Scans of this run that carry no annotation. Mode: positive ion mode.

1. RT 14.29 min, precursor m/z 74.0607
56.050 62; 57.034 28; 57.045 15; 57.071 3
70.066 1; 74.061 100

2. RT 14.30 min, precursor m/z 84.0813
55.055 2; 56.050 29; 57.053 1; 67.055 2
82.065 1; 84.081 100

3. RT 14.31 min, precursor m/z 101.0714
55.055 7; 56.050 3; 59.061 100; 60.045 11
101.071 10

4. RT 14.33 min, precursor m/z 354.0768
62.982 16; 64.978 2; 64.988 1; 72.081 2
104.008 9; 104.992 22; 124.037 1; 132.987 82
143.031 2; 144.039 2; 146.019 11; 172.034 6
198.051 2; 216.024 12; 226.068 8; 244.078 37
336.066 21; 354.076 100

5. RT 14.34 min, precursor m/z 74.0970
56.050 41; 57.034 18; 57.045 10; 57.071 2
70.066 1; 74.097 100

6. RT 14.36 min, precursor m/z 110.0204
68.050 4; 68.994 2; 69.045 16; 72.938 3
74.998 3; 77.999 52; 82.065 3; 83.061 4
87.004 100; 89.009 3; 90.948 3; 92.050 4
93.045 4; 96.009 4; 98.014 4; 99.014 1
110.020 6

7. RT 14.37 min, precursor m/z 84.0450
55.055 3; 56.050 53; 57.053 2; 67.055 4
84.045 100

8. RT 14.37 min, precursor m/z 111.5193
57.935 1; 69.045 2; 70.066 1; 78.999 17
79.997 8; 88.005 100; 89.002 51; 95.024 4
97.010 19; 98.007 11; 98.961 1

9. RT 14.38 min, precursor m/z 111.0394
57.935 2; 78.999 15; 88.005 100; 97.010 20
98.962 1; 100.014 1

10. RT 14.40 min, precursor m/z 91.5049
56.050 6; 59.046 4; 65.039 18; 71.069 5
73.085 100; 74.060 16; 80.055 3

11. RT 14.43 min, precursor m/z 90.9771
65.039 22; 71.069 4; 71.076 10; 73.085 100
90.977 3

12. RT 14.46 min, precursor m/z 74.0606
56.050 66; 57.034 28; 57.045 15; 57.071 3
70.066 2; 74.061 100

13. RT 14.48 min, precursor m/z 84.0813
55.055 2; 56.050 27; 57.054 2; 67.055 2
84.081 100

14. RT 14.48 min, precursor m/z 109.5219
65.993 4; 67.055 5; 68.050 3; 69.045 16
71.941 2; 72.938 4; 74.998 9; 77.999 50
82.065 6; 83.061 3; 86.007 4; 87.004 100
89.009 7; 90.948 4; 92.050 5; 93.045 4
96.010 5; 98.014 12

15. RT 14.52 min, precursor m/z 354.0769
62.982 19; 64.978 2; 72.081 4; 88.998 2
104.008 10; 104.992 26; 132.987 100; 143.032 2
144.040 6; 146.019 12; 156.003 1; 172.034 6
206.080 1; 216.024 16; 226.068 11; 244.078 44
336.065 26; 354.076 99

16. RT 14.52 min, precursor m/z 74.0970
56.050 41; 57.034 20; 57.045 11; 57.070 2
70.066 1; 74.097 100

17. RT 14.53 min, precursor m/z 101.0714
55.055 8; 56.050 3; 59.061 100; 60.045 11
101.071 9

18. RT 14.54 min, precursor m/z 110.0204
65.039 1; 65.993 1; 68.050 4; 68.994 2
69.045 19; 72.938 4; 74.998 4; 77.999 52
82.066 3; 83.061 4; 87.004 100; 89.009 4
90.948 4; 92.050 3; 93.045 3; 96.010 5
98.014 2; 110.020 7

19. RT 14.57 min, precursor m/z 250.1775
83.954 18; 108.131 15; 134.033 83; 136.062 96
148.061 28; 203.881 33; 226.897 18; 232.082 100

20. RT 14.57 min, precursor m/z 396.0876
62.982 21; 64.978 1; 104.008 11; 104.992 39
132.987 10; 144.039 10; 146.019 1; 172.034 5
196.036 1; 198.015 2; 198.050 2; 216.024 36
268.080 1; 286.090 4; 290.059 2; 314.086 2
336.065 100; 396.086 51

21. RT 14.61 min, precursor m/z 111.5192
57.935 1; 69.045 2; 78.999 15; 79.997 8
88.005 100; 89.002 55; 95.024 5; 97.010 20
98.007 10; 100.014 3

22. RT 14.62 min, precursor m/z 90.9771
65.039 5; 71.069 5; 71.075 4; 73.085 100
90.977 3

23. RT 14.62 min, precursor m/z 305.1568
62.982 2; 64.978 2; 113.060 10; 114.063 4
164.920 8; 184.889 2; 196.974 2; 215.128 2
225.913 2; 258.887 2; 305.157 100

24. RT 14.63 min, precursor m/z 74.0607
56.050 63; 57.034 28; 57.045 15; 57.071 2
70.066 2; 74.061 100

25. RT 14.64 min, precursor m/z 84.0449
55.055 3; 56.050 52; 57.054 3; 57.070 1
67.055 5; 82.066 1; 84.045 100

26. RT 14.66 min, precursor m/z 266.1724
58.066 4; 70.066 4; 82.075 3; 86.033 3
134.033 5; 174.067 3; 180.928 4; 219.041 3
230.117 3; 266.171 100

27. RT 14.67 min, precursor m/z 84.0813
55.055 2; 56.050 28; 57.053 2; 67.055 2
84.081 100

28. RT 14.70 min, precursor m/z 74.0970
56.050 43; 57.034 19; 57.045 10; 57.070 2
69.955 1; 70.066 1; 74.097 100

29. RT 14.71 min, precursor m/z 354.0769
62.982 13; 64.978 4; 70.945 1; 70.949 1
72.081 2; 88.998 2; 104.008 9; 104.992 22
132.987 86; 144.039 4; 146.019 11; 172.034 5
206.040 2; 216.024 14; 226.068 9; 244.079 40
336.065 24; 354.076 100

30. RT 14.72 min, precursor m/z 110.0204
68.050 3; 68.994 3; 69.045 17; 72.938 3
74.998 3; 77.999 55; 82.066 3; 83.061 4
87.004 100; 89.009 2; 90.948 3; 92.050 3
93.045 3; 96.010 3; 98.014 5; 99.014 1
110.020 5

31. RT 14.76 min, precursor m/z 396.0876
62.982 21; 64.978 2; 104.008 12; 104.992 40
132.987 10; 144.039 10; 154.969 1; 172.034 9
186.050 2; 198.050 2; 216.024 41; 256.018 3
268.079 2; 286.089 6; 290.061 2; 314.086 2
336.066 100; 396.086 49

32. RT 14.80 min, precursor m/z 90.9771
65.039 14; 71.069 13; 73.040 4; 73.085 100

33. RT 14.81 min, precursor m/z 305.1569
52.964 2; 64.978 3; 113.059 9; 114.063 3
164.920 14; 216.131 2; 305.155 100

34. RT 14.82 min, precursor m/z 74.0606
56.050 65; 57.034 26; 57.045 17; 57.070 3
70.066 1; 74.061 100

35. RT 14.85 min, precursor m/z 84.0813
55.055 2; 56.050 28; 57.054 2; 67.055 2
82.065 1; 84.081 100

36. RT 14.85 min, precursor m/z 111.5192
57.935 2; 69.045 2; 78.999 15; 79.997 11
84.946 1; 88.005 100; 89.002 60; 95.024 5
97.010 22; 98.007 10; 98.962 1; 100.014 2

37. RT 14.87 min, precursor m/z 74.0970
56.050 42; 57.034 20; 57.045 11; 57.070 1
70.066 1; 74.097 100

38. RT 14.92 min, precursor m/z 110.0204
68.050 2; 68.994 2; 69.045 15; 70.030 3
72.937 3; 74.998 2; 77.999 47; 82.065 2
83.061 3; 87.004 100; 89.009 3; 90.948 3
92.050 3; 93.045 4; 96.010 4; 98.014 3
99.014 3; 110.020 7

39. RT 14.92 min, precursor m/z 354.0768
62.982 14; 64.978 1; 72.081 2; 88.997 2
104.008 7; 104.992 27; 132.987 89; 143.031 1
144.039 2; 146.018 9; 172.034 7; 188.029 2
206.040 2; 216.024 15; 226.069 9; 244.079 38
336.065 21; 354.076 100

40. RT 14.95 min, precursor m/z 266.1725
134.033 4; 266.172 100

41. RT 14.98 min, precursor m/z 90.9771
65.039 18; 71.069 6; 73.085 100; 82.978 3

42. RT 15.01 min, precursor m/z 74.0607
56.050 67; 57.034 29; 57.045 15; 57.071 3
70.066 1; 74.061 100

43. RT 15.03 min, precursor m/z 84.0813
55.055 1; 56.050 27; 57.054 1; 67.055 2
84.081 100

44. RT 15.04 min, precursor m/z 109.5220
65.039 3; 65.993 2; 67.055 3; 68.050 4
68.994 2; 69.045 19; 72.938 3; 74.998 6
77.999 47; 82.065 8; 83.061 3; 87.004 100
89.009 7; 90.948 3; 92.050 4; 93.045 4
96.009 4; 98.014 8

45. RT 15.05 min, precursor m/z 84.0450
55.055 3; 56.050 50; 57.053 3; 67.055 4
82.065 1; 84.045 100

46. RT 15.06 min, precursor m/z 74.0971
56.050 44; 57.034 18; 57.045 11; 57.071 2
70.066 1; 74.097 100

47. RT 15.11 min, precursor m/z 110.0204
65.993 2; 68.050 6; 68.994 3; 69.045 22
72.938 3; 74.998 3; 77.999 54; 82.066 3
83.061 3; 87.004 100; 89.009 2; 90.948 3
92.050 3; 93.045 5; 96.010 3; 98.014 3
99.013 2; 110.020 5

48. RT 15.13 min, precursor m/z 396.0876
62.982 19; 64.978 2; 104.008 10; 104.993 33
132.987 10; 144.039 7; 146.018 2; 154.969 2
156.004 2; 172.034 7; 216.024 35; 268.079 2
286.091 2; 290.061 2; 314.083 2; 318.055 2
336.066 100; 396.087 53

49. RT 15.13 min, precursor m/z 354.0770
62.982 10; 64.978 5; 72.081 2; 72.969 1
88.998 2; 104.008 10; 104.992 21; 132.987 84
144.039 4; 146.019 10; 172.034 6; 206.040 2
216.024 14; 226.068 9; 244.079 41; 336.066 23
354.076 100

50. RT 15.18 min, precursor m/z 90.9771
65.039 13; 71.069 6; 73.085 100; 76.975 2
87.970 2; 90.977 3

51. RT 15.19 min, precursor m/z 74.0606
56.050 60; 57.034 26; 57.045 14; 57.071 3
70.066 1; 74.061 100

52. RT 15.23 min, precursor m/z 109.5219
65.993 4; 67.055 3; 68.050 4; 69.045 16
71.941 2; 72.938 4; 74.998 5; 77.999 49
82.066 5; 83.061 2; 86.007 4; 87.004 100
89.009 6; 90.948 4; 92.050 4; 93.045 3
96.010 4; 98.014 9

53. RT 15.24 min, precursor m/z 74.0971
56.050 46; 57.034 18; 57.045 11; 57.071 2
70.066 1; 74.097 100

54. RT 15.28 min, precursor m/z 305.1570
53.996 2; 62.982 3; 64.978 5; 113.060 11
114.063 13; 137.950 2; 164.920 11; 240.878 3
247.763 2; 270.122 2; 305.156 100

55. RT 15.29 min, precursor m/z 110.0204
65.993 3; 68.050 4; 68.994 2; 69.045 19
72.937 3; 74.998 2; 77.999 54; 82.065 3
83.061 4; 87.004 100; 89.009 1; 90.948 3
92.050 4; 93.045 3; 96.010 5; 98.014 4
99.014 2; 110.020 6

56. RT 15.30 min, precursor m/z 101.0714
55.055 6; 56.050 3; 59.061 100; 60.045 11
101.071 10

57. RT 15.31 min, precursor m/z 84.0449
55.055 3; 56.050 48; 57.053 2; 57.071 1
67.055 4; 82.066 1; 84.045 100

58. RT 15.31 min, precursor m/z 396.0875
62.982 16; 64.978 2; 104.008 12; 104.992 36
132.987 10; 144.040 8; 154.968 2; 172.034 8
198.013 2; 198.050 2; 216.024 41; 246.035 2
268.078 2; 286.088 2; 290.059 2; 336.065 100
378.077 2; 396.087 54

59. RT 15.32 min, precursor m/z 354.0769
62.982 15; 64.978 2; 72.081 2; 88.998 2
104.009 11; 104.993 31; 132.987 88; 143.031 2
144.039 3; 146.019 13; 172.035 4; 198.050 2
216.024 15; 226.068 10; 244.079 41; 309.279 1
336.066 28; 354.076 100

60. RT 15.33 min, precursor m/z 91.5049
56.050 8; 64.036 3; 65.039 8; 71.069 5
73.085 100; 74.061 18

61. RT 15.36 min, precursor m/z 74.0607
56.050 66; 57.034 27; 57.045 15; 57.071 3
69.967 2; 70.066 2; 74.061 100

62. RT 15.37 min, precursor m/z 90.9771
65.039 10; 71.069 9; 73.085 100; 90.977 5

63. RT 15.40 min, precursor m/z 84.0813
55.055 2; 56.050 28; 57.054 2; 67.055 2
84.081 100

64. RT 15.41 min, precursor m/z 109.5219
65.993 2; 67.055 3; 68.050 4; 69.045 18
71.941 2; 72.938 4; 74.998 5; 77.999 50
82.066 6; 83.061 4; 86.007 3; 87.004 100
89.009 6; 90.948 4; 92.050 4; 93.045 5
96.010 3; 98.014 9

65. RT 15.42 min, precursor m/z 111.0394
57.935 2; 78.999 16; 88.005 100; 97.010 21
98.962 2; 100.014 1

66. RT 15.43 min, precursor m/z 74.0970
56.050 40; 57.034 17; 57.045 10; 57.071 2
70.066 1; 74.097 100

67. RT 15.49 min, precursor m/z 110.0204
65.993 2; 68.050 3; 68.994 2; 69.045 16
72.937 4; 74.998 3; 77.999 56; 82.066 3
83.061 3; 87.004 100; 89.009 2; 90.948 5
92.050 3; 93.045 3; 96.010 5; 98.014 4
99.014 2; 110.020 8

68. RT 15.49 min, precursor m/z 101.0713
55.055 8; 56.050 4; 59.061 100; 60.045 12
101.072 10

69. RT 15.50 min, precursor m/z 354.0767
62.982 14; 69.882 8; 72.081 2; 104.008 7
104.992 26; 132.987 78; 144.039 4; 146.018 10
172.034 6; 206.040 2; 216.024 13; 226.068 7
244.055 2; 244.079 36; 244.101 2; 305.094 1
336.065 26; 354.076 100

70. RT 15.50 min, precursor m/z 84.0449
55.055 4; 56.050 57; 57.053 2; 67.055 4
82.066 2; 84.045 100

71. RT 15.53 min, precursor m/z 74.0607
56.050 66; 57.034 30; 57.045 15; 57.071 3
70.066 1; 74.061 100

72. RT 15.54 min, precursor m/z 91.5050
56.050 4; 56.076 3; 65.039 7; 73.085 100
74.060 19

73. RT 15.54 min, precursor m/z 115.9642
56.050 1; 57.936 2; 58.066 2; 60.045 1
70.066 100; 71.050 2; 72.081 1; 74.024 2
74.061 2; 74.097 29; 74.938 19; 88.076 2
92.948 7; 98.061 3; 98.072 4; 98.097 1
115.964 8

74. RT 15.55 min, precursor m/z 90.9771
65.039 15; 71.069 4; 73.078 13; 73.085 100
88.063 2

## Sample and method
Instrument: Q Exactive Plus
Study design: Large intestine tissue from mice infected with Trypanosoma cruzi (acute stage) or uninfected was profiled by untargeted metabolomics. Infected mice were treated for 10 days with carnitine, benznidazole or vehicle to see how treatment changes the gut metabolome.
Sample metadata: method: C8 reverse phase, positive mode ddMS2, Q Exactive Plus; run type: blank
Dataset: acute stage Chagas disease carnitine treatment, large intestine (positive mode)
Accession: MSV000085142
